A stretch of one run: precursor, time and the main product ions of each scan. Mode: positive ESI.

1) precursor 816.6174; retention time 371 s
dominant [above 33% of base peak]: 758.5665
intermediate [8-33%]: 184.0724
minor [below 8%]: 782.5688, 783.5742

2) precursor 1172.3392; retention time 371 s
dominant [above 33% of base peak]: 758.5704, 780.5474, 782.5669, 804.5472, 1172.3354
intermediate [8-33%]: 184.0730, 745.4769, 759.5731
minor [below 8%]: 621.5043, 721.4784, 781.5383, 783.5626, 793.5768, 793.6052, 794.5735, 805.5421, 806.5738

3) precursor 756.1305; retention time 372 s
dominant [above 33% of base peak]: 184.0735
minor [below 8%]: 125.0007

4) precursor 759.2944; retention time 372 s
dominant [above 33% of base peak]: 184.0732
minor [below 8%]: 86.0978, 125.0000, 185.0757, 756.1260

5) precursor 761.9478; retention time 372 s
dominant [above 33% of base peak]: 184.0735, 185.0766, 186.0780
minor [below 8%]: 124.9994, 187.0806, 759.1313

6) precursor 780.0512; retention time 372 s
dominant [above 33% of base peak]: 184.0728, 758.5677, 759.5726
intermediate [8-33%]: 760.5784
minor [below 8%]: 185.0762

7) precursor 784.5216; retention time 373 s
dominant [above 33% of base peak]: 184.0735
intermediate [8-33%]: 185.0765, 186.0774
minor [below 8%]: 125.0000, 782.0518

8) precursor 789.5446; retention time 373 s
dominant [above 33% of base peak]: 789.5405
intermediate [8-33%]: 184.0729, 478.3275, 526.3336, 661.4197
minor [below 8%]: 125.0047, 185.0770, 443.2511, 478.3553, 502.2735, 502.2972, 502.3268, 502.3494, 575.4955, 575.5260, 604.5499, 649.4270, 664.2679, 761.4568, 772.5352, 783.5620, 784.5749

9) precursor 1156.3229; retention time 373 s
dominant [above 33% of base peak]: 758.5689, 759.5705, 760.5751, 1156.3243
intermediate [8-33%]: 184.0727, 761.5847
minor [below 8%]: 502.3253, 777.5488

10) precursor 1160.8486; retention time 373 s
dominant [above 33% of base peak]: 758.5704, 759.5714, 780.5484, 781.5581, 782.5698, 804.5500, 1160.8405
intermediate [8-33%]: 184.0724, 721.4750, 722.4850, 783.5674, 805.5522
minor [below 8%]: 597.4888, 621.4935, 745.4816, 758.5148, 760.5659

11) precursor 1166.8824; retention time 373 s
dominant [above 33% of base peak]: 758.5692, 759.5739, 782.5695
intermediate [8-33%]: 184.0731, 783.5724

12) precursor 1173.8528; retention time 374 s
dominant [above 33% of base peak]: 758.5657, 780.5467, 782.5706, 830.5650, 1173.8468
intermediate [8-33%]: 184.0717, 759.5811, 781.5475, 783.5673, 808.5829, 809.5858, 831.5739
minor [below 8%]: 721.4808, 772.5659, 784.5799, 796.5771, 804.5549, 805.5586, 806.5532, 807.5599, 809.5567, 1045.7372

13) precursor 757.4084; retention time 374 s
dominant [above 33% of base peak]: 184.0735
intermediate [8-33%]: 185.0752, 502.3278, 575.4943
minor [below 8%]: 125.0038

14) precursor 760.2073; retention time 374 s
dominant [above 33% of base peak]: 184.0729
intermediate [8-33%]: 185.0760
minor [below 8%]: 86.0974, 124.9997, 757.1272

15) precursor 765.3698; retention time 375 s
dominant [above 33% of base peak]: 624.5044
intermediate [8-33%]: 623.5011

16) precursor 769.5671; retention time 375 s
dominant [above 33% of base peak]: 184.0726, 758.5649
intermediate [8-33%]: 597.4839, 721.4769, 759.5653, 760.5735, 761.5764
minor [below 8%]: 185.0738, 502.3289, 575.5052, 762.5786

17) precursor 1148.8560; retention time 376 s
dominant [above 33% of base peak]: 758.5661, 780.5491
intermediate [8-33%]: 759.5701, 781.5526, 1148.8397
minor [below 8%]: 184.0723, 597.4875, 721.4729, 722.4817, 746.5711

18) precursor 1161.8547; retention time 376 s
dominant [above 33% of base peak]: 758.5673, 759.5710, 780.5478, 781.5532, 784.5853, 806.5657, 1161.8438
intermediate [8-33%]: 184.0725, 746.5685, 782.5684, 783.5801, 785.5787, 807.5642, 808.5837
minor [below 8%]: 597.4724, 623.4760, 721.4792, 722.4772, 722.5344, 747.4891, 747.5699, 805.5410

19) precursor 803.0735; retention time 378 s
dominant [above 33% of base peak]: 184.0726, 502.3286, 526.3275, 784.5825, 785.5919, 786.5901
intermediate [8-33%]: 219.1751, 478.3357, 503.3446, 504.3445, 505.3434, 575.5109, 674.9395, 742.5739, 782.5720, 786.5634, 796.5060, 797.5305
minor [below 8%]: 576.5013, 674.4332, 784.6186, 787.4620

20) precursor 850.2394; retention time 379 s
dominant [above 33% of base peak]: 355.0696, 371.1022, 850.2374
intermediate [8-33%]: 281.0490, 297.0858, 341.0127, 429.0873, 445.1197, 791.0344, 806.5690, 807.5938, 808.5884, 811.5427
minor [below 8%]: 184.0732, 223.0545, 341.0318, 503.1061, 577.1115, 791.6160, 807.5513, 815.2440, 832.5521

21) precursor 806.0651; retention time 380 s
dominant [above 33% of base peak]: 184.0740, 784.5812, 785.5866
intermediate [8-33%]: 786.5890
minor [below 8%]: 185.0775, 747.5696

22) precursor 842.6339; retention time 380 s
dominant [above 33% of base peak]: 784.5854
intermediate [8-33%]: 184.0737, 842.6324

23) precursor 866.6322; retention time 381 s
dominant [above 33% of base peak]: 808.5842
intermediate [8-33%]: 184.0730, 866.6348

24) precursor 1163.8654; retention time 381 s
dominant [above 33% of base peak]: 758.5706, 784.5833, 785.5864
intermediate [8-33%]: 184.0740, 759.5798
minor [below 8%]: 808.5742

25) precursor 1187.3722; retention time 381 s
dominant [above 33% of base peak]: 784.5828, 806.5674, 1187.3651
intermediate [8-33%]: 785.5930, 808.5882
minor [below 8%]: 184.0748, 623.4966, 746.5692, 747.4985, 747.5729, 758.5746, 772.5883, 782.5643, 786.5968, 807.5627, 809.5925, 810.5931

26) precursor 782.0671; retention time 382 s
dominant [above 33% of base peak]: 184.0716, 759.5696
intermediate [8-33%]: 758.5703, 760.5325, 760.5712, 760.6055, 761.5875
minor [below 8%]: 125.0042, 185.0725, 186.0688, 186.0798, 580.5322, 599.5015, 602.5186, 720.1626, 736.4450, 761.5508

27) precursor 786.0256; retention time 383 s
dominant [above 33% of base peak]: 184.0727
intermediate [8-33%]: 185.0757
minor [below 8%]: 86.0975, 124.9997, 783.0616

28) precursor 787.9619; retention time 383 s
dominant [above 33% of base peak]: 184.0729, 185.0758
intermediate [8-33%]: 186.0774, 784.5806
minor [below 8%]: 124.9997, 187.0801, 772.5819, 773.5882, 785.0629, 785.5863

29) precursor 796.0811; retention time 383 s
dominant [above 33% of base peak]: 184.0723, 784.5819, 785.5805
intermediate [8-33%]: 623.5002, 624.5018, 747.4888, 748.4910, 796.0740
minor [below 8%]: 146.9813, 185.0752, 528.3456, 601.5203, 786.5823, 787.5864, 790.5778

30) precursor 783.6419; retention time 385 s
dominant [above 33% of base peak]: 184.0730
intermediate [8-33%]: 185.0761
minor [below 8%]: 781.0558

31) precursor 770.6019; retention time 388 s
dominant [above 33% of base peak]: 581.5406
intermediate [8-33%]: 579.5326, 580.5372, 753.5563
minor [below 8%]: 184.0726

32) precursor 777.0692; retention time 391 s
dominant [above 33% of base peak]: 184.0731, 777.0601
intermediate [8-33%]: 185.0768, 186.0782, 705.4820, 734.5705, 756.5419, 767.5727, 769.5862, 774.5325
minor [below 8%]: 478.3227, 528.3387, 635.5048, 710.4619, 718.5544, 735.5714, 757.5743, 758.5704, 766.5601, 768.5792, 770.5627, 772.5715

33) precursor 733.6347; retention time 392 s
dominant [above 33% of base peak]: 184.0738
intermediate [8-33%]: 185.0767, 186.0779
minor [below 8%]: 715.6035, 731.2504

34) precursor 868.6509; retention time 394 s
dominant [above 33% of base peak]: 810.5963
intermediate [8-33%]: 184.0735, 868.6486

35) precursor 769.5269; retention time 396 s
dominant [above 33% of base peak]: 184.0745, 760.5852, 761.5886
intermediate [8-33%]: 185.0773
minor [below 8%]: 767.1267

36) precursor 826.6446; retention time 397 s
dominant [above 33% of base peak]: 184.0733, 768.5868
intermediate [8-33%]: 766.5915
minor [below 8%]: 185.0785, 577.5263, 627.5461, 766.5500, 767.5055, 768.6389

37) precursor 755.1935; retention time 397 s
dominant [above 33% of base peak]: 613.5203
intermediate [8-33%]: 184.0727, 613.4952, 614.5111, 732.6072
minor [below 8%]: 744.5685

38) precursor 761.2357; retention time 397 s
dominant [above 33% of base peak]: 184.0733
minor [below 8%]: 86.0980, 125.0003, 185.0759, 758.1384

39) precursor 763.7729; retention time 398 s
dominant [above 33% of base peak]: 184.0732, 185.0762, 186.0777
intermediate [8-33%]: 761.1389
minor [below 8%]: 124.9996, 187.0808, 760.5845

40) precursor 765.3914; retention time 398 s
dominant [above 33% of base peak]: 184.0724, 580.5350
intermediate [8-33%]: 185.0766, 186.0761, 579.5299, 762.5872, 763.6014
minor [below 8%]: 187.0827, 188.0821, 578.5060, 625.5180, 760.5682, 761.5939, 761.6413

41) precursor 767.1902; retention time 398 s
dominant [above 33% of base peak]: 625.5192
intermediate [8-33%]: 184.0728
minor [below 8%]: 341.3004, 356.2870, 577.5217, 579.5309, 581.5394, 626.5230, 626.5517, 707.5065, 760.5765

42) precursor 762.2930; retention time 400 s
dominant [above 33% of base peak]: 184.0733
intermediate [8-33%]: 185.0759
minor [below 8%]: 86.0969, 124.9997, 759.1384

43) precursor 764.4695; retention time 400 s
dominant [above 33% of base peak]: 579.5331
intermediate [8-33%]: 184.0727, 185.0757, 186.0770
minor [below 8%]: 187.0798, 748.5817, 749.5898, 760.5806, 761.5909, 762.5894

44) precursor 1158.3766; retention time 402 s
dominant [above 33% of base peak]: 760.5833, 761.5817
intermediate [8-33%]: 184.0713, 762.5902, 1158.3624
minor [below 8%]: 770.6065, 782.5595, 786.5977, 794.6015, 794.6290, 795.5902, 796.6226

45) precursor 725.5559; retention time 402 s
dominant [above 33% of base peak]: 361.2740, 362.2776, 364.2612, 365.2646, 584.5110
intermediate [8-33%]: 485.2865
minor [below 8%]: 119.0859, 203.1800, 204.1835, 266.2847, 267.2880, 269.2273, 270.2298, 279.2680, 280.2719, 438.2961, 439.2995, 484.2833, 583.5090, 707.5192, 723.2083

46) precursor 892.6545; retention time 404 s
dominant [above 33% of base peak]: 834.6008
intermediate [8-33%]: 184.0731, 892.6527

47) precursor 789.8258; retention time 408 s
dominant [above 33% of base peak]: 184.0729, 185.0760, 186.0772
intermediate [8-33%]: 787.0654
minor [below 8%]: 124.9992, 187.0802

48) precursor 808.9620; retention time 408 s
dominant [above 33% of base peak]: 184.0728, 625.5136, 749.5037, 786.5955, 787.6018, 788.6036, 789.6005
intermediate [8-33%]: 185.0756, 603.5312
minor [below 8%]: 146.9805, 186.0767

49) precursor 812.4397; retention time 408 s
dominant [above 33% of base peak]: 184.0731
intermediate [8-33%]: 185.0760
minor [below 8%]: 124.9993, 186.0770, 809.9942

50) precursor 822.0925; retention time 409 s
dominant [above 33% of base peak]: 184.0728, 810.5989, 811.6013
intermediate [8-33%]: 185.0752, 649.5063, 786.5945, 787.6055, 788.6002, 812.5996, 813.6069
minor [below 8%]: 86.0983, 124.9972, 526.3291, 650.5320, 773.5231, 774.5114, 789.5983, 789.6288, 808.5870, 810.6512, 814.6205, 822.1033

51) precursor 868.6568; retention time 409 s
dominant [above 33% of base peak]: 810.5955
intermediate [8-33%]: 184.0733, 868.6503

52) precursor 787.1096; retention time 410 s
dominant [above 33% of base peak]: 184.0726
intermediate [8-33%]: 124.9997, 784.0723
minor [below 8%]: 86.0978, 166.0624, 184.9616, 185.0735, 502.3271, 524.3694

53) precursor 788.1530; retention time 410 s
dominant [above 33% of base peak]: 184.0730
intermediate [8-33%]: 185.0761
minor [below 8%]: 86.0977, 125.0000, 785.0714

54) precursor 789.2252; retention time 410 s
dominant [above 33% of base peak]: 184.0728
intermediate [8-33%]: 185.0757, 186.0770
minor [below 8%]: 86.0974, 124.9989, 774.6000, 786.0668, 786.5964

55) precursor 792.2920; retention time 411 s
dominant [above 33% of base peak]: 651.5290
minor [below 8%]: 184.0721, 786.5984

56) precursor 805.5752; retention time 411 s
dominant [above 33% of base peak]: 805.5764
intermediate [8-33%]: 502.3263, 506.3579, 603.5342, 663.4401
minor [below 8%]: 184.0722, 443.2613, 447.2881, 502.2509, 504.3123, 504.3398, 506.3311, 665.4530, 718.5611, 765.4684, 776.0116, 783.5648, 783.5884, 786.5925, 786.6284, 787.6302, 788.5970

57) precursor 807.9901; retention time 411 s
dominant [above 33% of base peak]: 184.0731, 786.5992, 787.6030
minor [below 8%]: 185.0765, 788.6096

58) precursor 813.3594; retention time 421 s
dominant [above 33% of base peak]: 184.0734
minor [below 8%]: 124.9996, 185.0761, 796.6172

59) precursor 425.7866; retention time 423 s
dominant [above 33% of base peak]: 345.2109
intermediate [8-33%]: 425.7888
minor [below 8%]: 86.0976, 124.9986, 163.0139, 227.1800, 323.2196, 363.2167

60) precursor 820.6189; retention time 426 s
dominant [above 33% of base peak]: 762.6002, 820.6232
intermediate [8-33%]: 184.0736

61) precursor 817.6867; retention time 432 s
dominant [above 33% of base peak]: 184.0729, 759.6342
intermediate [8-33%]: 465.3436, 811.6010
minor [below 8%]: 124.9989, 504.3576, 758.5856, 758.6157, 788.6242, 789.6052, 789.6163, 790.6291, 799.6614, 799.6866, 810.5806, 810.6170, 812.6075

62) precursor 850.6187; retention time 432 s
dominant [above 33% of base peak]: 184.0723, 790.5037, 792.6246
intermediate [8-33%]: 185.0750, 747.4692, 763.5995, 763.6207, 792.6546
minor [below 8%]: 186.0775, 343.1948, 791.5685, 791.6192, 838.6275, 839.6230, 847.9022

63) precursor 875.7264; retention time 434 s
dominant [above 33% of base peak]: 788.6157
intermediate [8-33%]: 184.0739

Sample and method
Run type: pooled QC
Method: positive mode
Title: Metabolomics Workbench ST000699 - GNPS - Human vitreous amino acid & lipid analysis
MassIVE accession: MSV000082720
